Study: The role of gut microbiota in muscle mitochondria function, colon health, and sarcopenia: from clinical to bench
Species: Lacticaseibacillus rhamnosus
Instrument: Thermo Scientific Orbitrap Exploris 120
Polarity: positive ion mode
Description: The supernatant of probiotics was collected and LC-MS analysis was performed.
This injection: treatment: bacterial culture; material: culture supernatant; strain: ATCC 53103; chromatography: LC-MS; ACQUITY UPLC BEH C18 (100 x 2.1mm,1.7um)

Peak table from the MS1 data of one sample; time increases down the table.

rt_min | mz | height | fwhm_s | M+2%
2.26 | 870.5 | 3.5e6 | 5 | -
2.26 | 885.6 | 3.4e6 | 5 | -
2.26 | 641.9 | 3.4e6 | 8 | -
2.26 | 884.6 | 3.3e6 | 6 | -
2.26 | 620.4 | 2.5e6 | 10 | -
2.26 | 723.4 | 2.1e6 | 8 | -
2.26 | 929.2 | 2.1e6 | 3 | -
2.26 | 848.2 | 2.0e6 | 3 | -
2.26 | 174.1 | 2.0e6 | 5 | -
2.26 | 877.6 | 1.7e6 | 6 | -
2.26 | 847.5 | 1.7e6 | 5 | -
2.26 | 847.9 | 1.6e6 | 5 | -
2.26 | 875.9 | 1.6e6 | 4 | -
2.26 | 852.5 | 1.3e6 | 7 | -
2.26 | 831.5 | 1.2e6 | 11 | -
2.26 | 846.5 | 1.0e6 | 9 | -
2.26 | 611.3 | 1.0e6 | 4 | -
2.26 | 804.5 | 9.9e5 | 9 | -
2.26 | 824.5 | 8.5e5 | 4 | -
2.26 | 861.2 | 8.5e5 | 3 | -
2.26 | 861.5 | 8.3e5 | 6 | -
2.26 | 328.2 | 6.2e5 | 5 | -
2.26 | 157.1 | 5.0e5 | 4 | -
2.27 | 72.4 | 4.0e6 | 7 | -
2.27 | 619.9 | 3.7e6 | 9 | -
2.27 | 899.6 | 3.5e6 | 7 | -
2.27 | 900.2 | 2.4e6 | 7 | -
2.27 | 862.2 | 1.4e6 | 4 | -
2.27 | 860.9 | 1.2e6 | 4 | -
2.28 | 663.9 | 5.6e6 | 5 | -
2.28 | 885.2 | 4.2e6 | 6 | -
2.28 | 913.9 | 3.2e6 | 6 | -
2.28 | 682.9 | 2.6e6 | 7 | -
2.28 | 861.9 | 2.3e6 | 3 | -
2.28 | 746.0 | 2.2e6 | 7 | -
2.28 | 877.2 | 2.2e6 | 3 | -
2.28 | 862.6 | 2.1e6 | 5 | -
2.28 | 653.4 | 1.8e6 | 7 | -
2.28 | 660.9 | 1.7e6 | 7 | -
2.28 | 661.4 | 1.4e6 | 7 | -
2.28 | 892.6 | 1.4e6 | 4 | -
2.28 | 258.1 | 1.3e6 | 3 | -
2.28 | 199.1 | 1.0e6 | 4 | -
2.28 | 633.4 | 9.7e5 | 6 | -
2.28 | 948.6 | 6.1e5 | 5 | -
2.29 | 914.2 | 4.1e6 | 8 | -
2.29 | 404.1 | 3.9e6 | 3 | -
2.29 | 899.9 | 3.7e6 | 7 | -
2.29 | 664.4 | 3.2e6 | 4 | -
2.29 | 876.6 | 1.5e6 | 8 | -
2.29 | 905.6 | 1.3e6 | 3 | -
2.29 | 680.4 | 8.5e5 | 12 | -
2.30 | 929.3 | 3.6e6 | 4 | -
2.30 | 899.2 | 2.9e6 | 7 | -
2.30 | 914.6 | 2.9e6 | 7 | -
2.30 | 217.1 | 2.8e6 | 4 | -
2.30 | 943.6 | 2.8e6 | 7 | -
2.30 | 768.0 | 2.0e6 | 5 | -
2.30 | 891.9 | 1.7e6 | 5 | -
2.30 | 892.2 | 1.7e6 | 5 | -
2.30 | 907.3 | 1.4e6 | 6 | -
2.30 | 905.9 | 1.4e6 | 3 | -
2.30 | 245.1 | 1.2e6 | 5 | -
2.30 | 1002.7 | 1.0e6 | 7 | -
2.30 | 866.9 | 8.8e5 | 5 | -
2.31 | 77.3 | 5.9e6 | 6 | -
2.31 | 74.8 | 5.6e6 | 7 | -
2.31 | 109.1 | 3.9e6 | 5 | -
2.31 | 473.3 | 3.5e6 | 3 | -
2.31 | 552.4 | 3.5e6 | 8 | -
2.31 | 704.9 | 3.5e6 | 7 | -
2.31 | 226.1 | 3.3e6 | 4 | -
2.31 | 929.6 | 3.3e6 | 5 | -
2.31 | 928.9 | 3.3e6 | 7 | -
2.31 | 685.9 | 2.8e6 | 7 | -
2.31 | 944.3 | 2.8e6 | 4 | -
2.31 | 914.9 | 2.8e6 | 5 | -
2.31 | 642.4 | 2.6e6 | 8 | -
2.31 | 928.6 | 2.5e6 | 7 | -
2.31 | 943.9 | 2.5e6 | 5 | -
2.31 | 906.9 | 2.3e6 | 5 | -
2.31 | 707.9 | 2.2e6 | 11 | -
2.31 | 943.3 | 2.1e6 | 8 | -
2.31 | 686.4 | 1.9e6 | 6 | -
2.31 | 812.0 | 1.9e6 | 7 | -
2.31 | 491.3 | 1.9e6 | 5 | -
2.31 | 469.0 | 1.8e6 | 14 | -
2.31 | 253.1 | 1.7e6 | 2 | -
2.31 | 213.1 | 1.7e6 | 5 | -
2.31 | 705.4 | 1.6e6 | 3 | -
2.31 | 683.4 | 1.5e6 | 11 | -
2.31 | 905.2 | 1.5e6 | 7 | -
2.31 | 891.2 | 1.4e6 | 4 | -
2.31 | 441.2 | 1.3e6 | 6 | -
2.31 | 920.9 | 1.2e6 | 6 | -
2.31 | 469.3 | 1.2e6 | 9 | -
2.31 | 919.6 | 1.1e6 | 7 | -
2.31 | 427.2 | 1.1e6 | 13 | -
2.31 | 904.6 | 1.0e6 | 5 | -
2.31 | 714.4 | 1.0e6 | 4 | -
2.31 | 197.1 | 6.3e5 | 7 | -
2.32 | 944.6 | 7.7e6 | 3 | -
2.32 | 945.3 | 6.6e6 | 4 | -
2.32 | 407.2 | 4.6e6 | 5 | -
2.32 | 332.2 | 2.8e6 | 3 | -
2.32 | 291.2 | 2.3e6 | 5 | -
2.32 | 789.5 | 2.2e6 | 7 | -
2.32 | 243.1 | 2.1e6 | 3 | -
2.32 | 283.1 | 1.9e6 | 3 | -
2.32 | 790.0 | 1.8e6 | 5 | -
2.32 | 288.2 | 1.7e6 | 3 | -
2.32 | 921.6 | 1.6e6 | 4 | -
2.32 | 935.6 | 1.4e6 | 4 | -
2.32 | 973.6 | 1.3e6 | 6 | -
2.32 | 890.2 | 1.3e6 | 4 | -
2.32 | 935.2 | 1.3e6 | 4 | -
2.32 | 166.1 | 1.2e6 | 9 | -
2.32 | 812.5 | 1.2e6 | 4 | -
2.32 | 712.9 | 1.1e6 | 3 | -
2.32 | 261.1 | 1.1e6 | 4 | -
2.32 | 99.1 | 1.1e6 | 5 | -
2.32 | 897.6 | 1.1e6 | 7 | -
2.32 | 896.9 | 9.9e5 | 9 | -
2.32 | 128.1 | 7.5e5 | 11 | -
2.32 | 130.1 | 6.9e5 | 4 | -
2.33 | 959.3 | 5.0e6 | 3 | -
2.33 | 162.1 | 3.9e6 | 3 | -
2.33 | 284.1 | 2.7e6 | 7 | -
2.33 | 958.6 | 2.4e6 | 7 | -
2.33 | 958.3 | 2.4e6 | 6 | -
2.33 | 889.5 | 2.4e6 | 4 | -
2.33 | 90.0 | 2.0e6 | 5 | -
2.33 | 911.5 | 1.7e6 | 5 | -
2.33 | 730.4 | 1.3e6 | 3 | -
2.33 | 713.4 | 9.9e5 | 3 | -
2.33 | 934.9 | 7.7e5 | 4 | -
2.34 | 959.9 | 5.7e6 | 3 | -
2.34 | 974.0 | 3.4e6 | 4 | -
2.34 | 237.1 | 1.7e6 | 3 | -
2.34 | 227.1 | 1.6e6 | 4 | -
2.34 | 958.9 | 1.6e6 | 5 | -
2.34 | 920.6 | 1.5e6 | 5 | -
2.34 | 834.0 | 1.5e6 | 5 | -
2.34 | 935.9 | 1.3e6 | 3 | -
2.34 | 972.6 | 1.2e6 | 6 | -
2.34 | 948.9 | 1.2e6 | 3 | -
2.34 | 920.3 | 1.1e6 | 7 | -
2.34 | 708.9 | 1.0e6 | 9 | -
2.34 | 934.6 | 8.5e5 | 4 | -
2.35 | 974.6 | 5.8e6 | 4 | -
2.35 | 974.3 | 5.0e6 | 4 | -
2.35 | 79.7 | 4.4e6 | 7 | -
2.35 | 82.2 | 4.2e6 | 6 | -
2.35 | 988.6 | 3.8e6 | 3 | -
2.35 | 989.0 | 3.4e6 | 5 | -
2.35 | 446.2 | 3.4e6 | 4 | -
2.35 | 972.9 | 2.6e6 | 3 | -
2.35 | 1004.0 | 2.5e6 | 4 | -
2.35 | 973.3 | 2.2e6 | 5 | -
2.35 | 729.9 | 2.1e6 | 5 | -
2.35 | 833.5 | 2.0e6 | 6 | -
2.35 | 696.9 | 2.0e6 | 11 | -
2.35 | 987.9 | 1.8e6 | 3 | -
2.35 | 987.6 | 1.7e6 | 6 | -
2.35 | 834.5 | 1.7e6 | 5 | -
2.35 | 957.9 | 1.5e6 | 7 | -
2.35 | 342.2 | 1.2e6 | 7 | -
2.35 | 963.9 | 1.1e6 | 5 | -
2.35 | 310.2 | 5.8e5 | 3 | -
2.37 | 483.6 | 5.6e6 | 9 | -
2.37 | 989.3 | 3.0e6 | 5 | -
2.37 | 175.1 | 2.1e6 | 6 | -
2.37 | 1003.3 | 1.8e6 | 7 | -
2.37 | 172.1 | 1.7e6 | 3 | -
2.37 | 484.3 | 1.6e6 | 12 | -
2.37 | 988.3 | 1.0e6 | 5 | -
2.37 | 963.6 | 9.5e5 | 5 | -
2.37 | 727.9 | 9.5e5 | 5 | -
2.38 | 499.0 | 4.2e6 | 11 | -
2.38 | 205.1 | 3.2e6 | 3 | -
2.38 | 727.4 | 2.2e6 | 9 | -
2.38 | 705.4 | 1.3e6 | 10 | -
2.38 | 719.9 | 1.1e6 | 6 | -
2.38 | 752.4 | 1.0e6 | 9 | -
2.39 | 1003.6 | 3.5e6 | 5 | -
2.39 | 771.4 | 2.4e6 | 3 | -
2.39 | 749.4 | 2.3e6 | 4 | -
2.39 | 719.4 | 2.2e6 | 5 | -
2.39 | 215.1 | 1.6e6 | 3 | -
2.40 | 484.0 | 3.8e6 | 9 | -
2.40 | 251.1 | 3.2e6 | 3 | -
2.40 | 748.9 | 3.2e6 | 9 | -
2.40 | 84.6 | 3.1e6 | 9 | -
2.40 | 770.9 | 2.8e6 | 5 | -
2.40 | 1018.3 | 1.7e6 | 3 | -
2.40 | 282.1 | 1.2e6 | 7 | -
2.40 | 705.9 | 1.1e6 | 9 | -
2.41 | 112.1 | 6.6e6 | 5 | -
2.41 | 86.9 | 6.5e6 | 9 | -
2.41 | 89.4 | 4.1e6 | 11 | -
2.41 | 266.1 | 3.5e6 | 5 | -
2.41 | 726.9 | 2.5e6 | 11 | -
2.41 | 87.1 | 2.4e6 | 9 | -
2.41 | 793.4 | 2.3e6 | 9 | -
2.41 | 231.1 | 2.1e6 | 5 | -
2.42 | 302.2 | 1.2e6 | 12 | -
2.43 | 528.7 | 5.1e6 | 10 | -
2.43 | 109.1 | 2.9e6 | 3 | -
2.43 | 288.2 | 2.6e6 | 3 | -
2.43 | 815.4 | 2.0e6 | 11 | -
2.45 | 233.1 | 7.4e6 | 3 | -
2.45 | 718.4 | 3.3e6 | 5 | -
2.45 | 455.2 | 1.2e6 | 3 | -
2.45 | 318.2 | 7.0e5 | 9 | -
2.45 | 195.1 | 6.5e5 | 9 | -
2.45 | 210.1 | 5.9e5 | 3 | -
2.46 | 91.8 | 3.5e6 | 9 | -
2.46 | 109.1 | 3.1e6 | 3 | -
2.46 | 230.1 | 3.0e6 | 4 | -
2.46 | 94.3 | 1.9e6 | 10 | -
2.46 | 837.5 | 1.6e6 | 9 | -
2.46 | 91.9 | 1.1e6 | 9 | -
2.46 | 741.9 | 8.3e5 | 7 | -
2.46 | 702.4 | 6.4e5 | 5 | -
2.48 | 127.1 | 4.6e6 | 9 | -
2.48 | 814.9 | 2.2e6 | 12 | -
2.48 | 771.4 | 1.8e6 | 7 | -
2.48 | 807.5 | 1.2e6 | 12 | -
2.48 | 837.9 | 8.8e5 | 6 | -
2.48 | 181.1 | 8.3e5 | 6 | -
2.49 | 287.2 | 2.4e6 | 3 | -
2.49 | 749.4 | 1.7e6 | 5 | -
2.49 | 785.4 | 1.5e6 | 10 | -
2.49 | 741.4 | 1.3e6 | 5 | -
2.49 | 391.2 | 1.2e6 | 6 | -
2.49 | 729.9 | 1.1e6 | 4 | -
2.49 | 579.0 | 6.4e5 | 7 | -
2.50 | 218.1 | 5.2e6 | 5 | -
2.50 | 792.9 | 2.4e6 | 9 | -
2.50 | 293.2 | 2.3e6 | 4 | -
2.50 | 740.9 | 2.2e6 | 6 | -
2.50 | 99.1 | 1.7e6 | 5 | -
2.50 | 338.2 | 1.7e6 | 3 | -
2.50 | 199.1 | 1.5e6 | 4 | -
2.50 | 216.1 | 1.4e6 | 5 | -
2.50 | 176.1 | 1.2e6 | 3 | -
2.50 | 303.2 | 1.1e6 | 3 | -
2.50 | 238.1 | 1.0e6 | 3 | -
2.50 | 564.3 | 8.9e5 | 6 | -
2.50 | 314.1 | 7.6e5 | 5 | -
2.50 | 608.3 | 7.3e5 | 7 | -
2.50 | 415.2 | 7.2e5 | 5 | -
2.50 | 239.1 | 5.8e5 | 9 | -
2.51 | 536.7 | 2.1e6 | 9 | -
2.51 | 807.0 | 1.1e6 | 12 | -
2.51 | 581.0 | 8.9e5 | 8 | -
2.51 | 246.2 | 6.7e5 | 5 | -
2.52 | 564.0 | 8.9e5 | 5 | -
2.53 | 544.0 | 1.3e6 | 7 | -
2.53 | 269.2 | 8.9e5 | 8 | -
2.54 | 439.3 | 2.9e6 | 6 | -
2.54 | 828.5 | 2.1e6 | 3 | -
2.54 | 762.5 | 1.5e6 | 5 | -
2.54 | 859.5 | 1.1e6 | 7 | -
2.54 | 194.2 | 9.8e5 | 4 | -
2.54 | 234.1 | 8.0e5 | 3 | -
2.54 | 852.0 | 7.3e5 | 5 | -
2.54 | 274.1 | 6.9e5 | 6 | -
2.54 | 859.9 | 6.7e5 | 4 | -
2.55 | 302.1 | 2.2e6 | 3 | -
2.55 | 385.2 | 1.2e6 | 5 | -
2.55 | 268.1 | 8.9e5 | 3 | -
2.55 | 222.1 | 5.1e5 | 5 | -
2.56 | 602.0 | 7.8e6 | 8 | -
2.56 | 659.7 | 7.5e6 | 7 | -
2.56 | 660.4 | 4.3e6 | 7 | -
2.56 | 182.1 | 2.7e6 | 4 | -
2.56 | 244.1 | 2.6e6 | 5 | -
2.56 | 602.4 | 2.5e6 | 5 | -
2.56 | 186.1 | 6.2e5 | 6 | -
2.56 | 260.1 | 5.1e5 | 5 | -
2.58 | 217.1 | 7.8e6 | 3 | -
2.58 | 660.1 | 6.6e6 | 7 | -
2.58 | 645.7 | 6.5e6 | 7 | -
2.58 | 872.0 | 5.2e6 | 11 | -
2.58 | 227.1 | 5.2e6 | 3 | -
2.58 | 674.7 | 4.8e6 | 7 | -
2.58 | 674.4 | 4.3e6 | 9 | -
2.58 | 675.1 | 3.4e6 | 7 | -
2.58 | 689.1 | 2.9e6 | 7 | -
2.58 | 859.0 | 1.6e6 | 8 | -
2.58 | 703.8 | 1.5e6 | 3 | -
2.58 | 881.0 | 1.4e6 | 5 | -
2.58 | 96.7 | 1.3e6 | 9 | -
2.58 | 193.1 | 1.3e6 | 4 | -
2.58 | 204.1 | 1.2e6 | 8 | -
2.58 | 790.4 | 1.2e6 | 7 | -
2.58 | 174.1 | 1.1e6 | 4 | -
2.58 | 881.5 | 1.1e6 | 5 | -
2.58 | 236.1 | 1.0e6 | 3 | -
2.58 | 925.0 | 9.6e5 | 5 | -
2.58 | 185.1 | 9.6e5 | 3 | -
2.58 | 829.5 | 9.4e5 | 3 | -
2.58 | 99.2 | 8.1e5 | 8 | -
2.58 | 179.1 | 6.3e5 | 5 | -
2.58 | 223.1 | 5.8e5 | 3 | -
2.59 | 958.6 | 5.2e6 | 7 | -
2.59 | 959.1 | 5.1e6 | 7 | -
2.59 | 980.6 | 3.1e6 | 7 | -
2.59 | 689.4 | 2.5e6 | 7 | -
2.59 | 187.1 | 2.3e6 | 3 | -
2.59 | 704.1 | 2.2e6 | 6 | -
2.59 | 689.8 | 1.6e6 | 7 | -
2.59 | 903.0 | 1.2e6 | 3 | -
2.59 | 1003.6 | 1.2e6 | 6 | -
2.59 | 1025.1 | 1.1e6 | 4 | -
2.59 | 718.4 | 9.6e5 | 7 | -
2.59 | 718.8 | 7.4e5 | 7 | -
2.59 | 1046.6 | 6.4e5 | 6 | -
2.59 | 101.6 | 5.3e5 | 7 | -
2.59 | 310.2 | 5.0e5 | 3 | -
2.60 | 609.4 | 5.6e6 | 3 | -
2.60 | 274.2 | 7.7e5 | 3 | -
2.60 | 540.3 | 7.7e5 | 12 | -
2.60 | 786.5 | 7.7e5 | 7 | -
2.60 | 925.5 | 7.1e5 | 3 | -
2.60 | 787.0 | 7.1e5 | 3 | -
2.60 | 947.0 | 6.1e5 | 2 | -
2.60 | 399.2 | 6.0e5 | 8 | -
2.61 | 742.4 | 9.1e5 | 5 | -
2.61 | 1024.6 | 8.1e5 | 7 | -
2.61 | 298.1 | 6.7e5 | 4 | -
2.61 | 733.1 | 6.6e5 | 5 | -
2.61 | 396.2 | 5.6e5 | 7 | -
2.61 | 704.8 | 5.3e5 | 7 | -
2.62 | 259.2 | 4.5e6 | 3 | -
2.62 | 149.1 | 4.4e6 | 3 | -
2.62 | 328.2 | 4.3e6 | 3 | -
2.62 | 981.1 | 3.2e6 | 7 | -
2.62 | 379.2 | 3.0e6 | 9 | 17
2.62 | 153.1 | 2.7e6 | 3 | -
2.62 | 981.6 | 1.8e6 | 7 | -
2.62 | 139.1 | 1.8e6 | 5 | -
2.62 | 1003.1 | 1.8e6 | 7 | -
2.62 | 1002.6 | 1.7e6 | 7 | -
2.62 | 254.1 | 1.6e6 | 3 | -
2.62 | 103.1 | 1.5e6 | 3 | -
2.62 | 190.1 | 1.3e6 | 5 | -
2.62 | 519.2 | 1.1e6 | 2 | -
2.62 | 359.2 | 8.5e5 | 10 | -
2.62 | 401.2 | 8.0e5 | 3 | -
2.62 | 304.2 | 7.0e5 | 3 | -
2.62 | 267.1 | 6.9e5 | 3 | -
2.62 | 300.1 | 6.8e5 | 4 | -
2.62 | 928.0 | 6.1e5 | 3 | -
2.62 | 747.8 | 5.9e5 | 9 | -
2.62 | 809.0 | 5.8e5 | 5 | -
2.62 | 808.5 | 5.6e5 | 5 | -
2.62 | 714.4 | 5.3e5 | 3 | -
2.62 | 875.5 | 5.0e5 | 9 | -
2.62 | 326.2 | 5.0e5 | 9 | -
2.62 | 830.4 | 5.0e5 | 6 | -
2.63 | 74.1 | 4.2e6 | 3 | -
2.63 | 262.1 | 2.2e6 | 3 | -
2.63 | 270.1 | 1.8e6 | 3 | -
2.63 | 251.1 | 1.6e6 | 3 | -
2.63 | 172.1 | 9.0e5 | 5 | -
2.63 | 733.4 | 8.7e5 | 6 | -
2.63 | 324.2 | 7.9e5 | 3 | -
2.63 | 464.3 | 5.6e5 | 7 | -
2.63 | 279.1 | 5.4e5 | 3 | -
2.63 | 748.1 | 5.1e5 | 4 | -
2.64 | 719.1 | 5.6e5 | 7 | -
2.65 | 112.1 | 7.7e6 | 4 | -
2.65 | 95.1 | 2.3e6 | 3 | -
2.65 | 703.8 | 1.2e6 | 4 | -
2.65 | 490.3 | 8.2e5 | 3 | -
2.65 | 884.0 | 5.7e5 | 6 | -
2.65 | 950.0 | 5.3e5 | 6 | -
2.65 | 466.2 | 5.1e5 | 6 | -
2.66 | 232.2 | 6.1e6 | 3 | -
2.66 | 319.1 | 6.1e6 | 3 | -
2.66 | 589.2 | 5.2e6 | 3 | -
2.66 | 314.2 | 4.2e6 | 3 | -
2.66 | 322.1 | 3.6e6 | 4 | -
2.66 | 567.2 | 3.2e6 | 3 | -
2.66 | 146.1 | 2.6e6 | 3 | -
2.66 | 297.2 | 2.4e6 | 3 | -
2.66 | 335.1 | 2.2e6 | 3 | -
2.66 | 159.1 | 1.8e6 | 3 | -
2.66 | 700.4 | 1.8e6 | 3 | -
2.66 | 242.1 | 1.5e6 | 5 | -
2.66 | 625.4 | 1.3e6 | 3 | -
2.66 | 413.2 | 1.2e6 | 3 | -
2.66 | 170.1 | 1.1e6 | 4 | -
2.66 | 488.2 | 1.1e6 | 3 | -
2.66 | 428.2 | 8.6e5 | 4 | -
2.66 | 605.1 | 8.2e5 | 2 | -
2.66 | 457.2 | 7.5e5 | 8 | -
2.66 | 198.1 | 5.6e5 | 3 | -
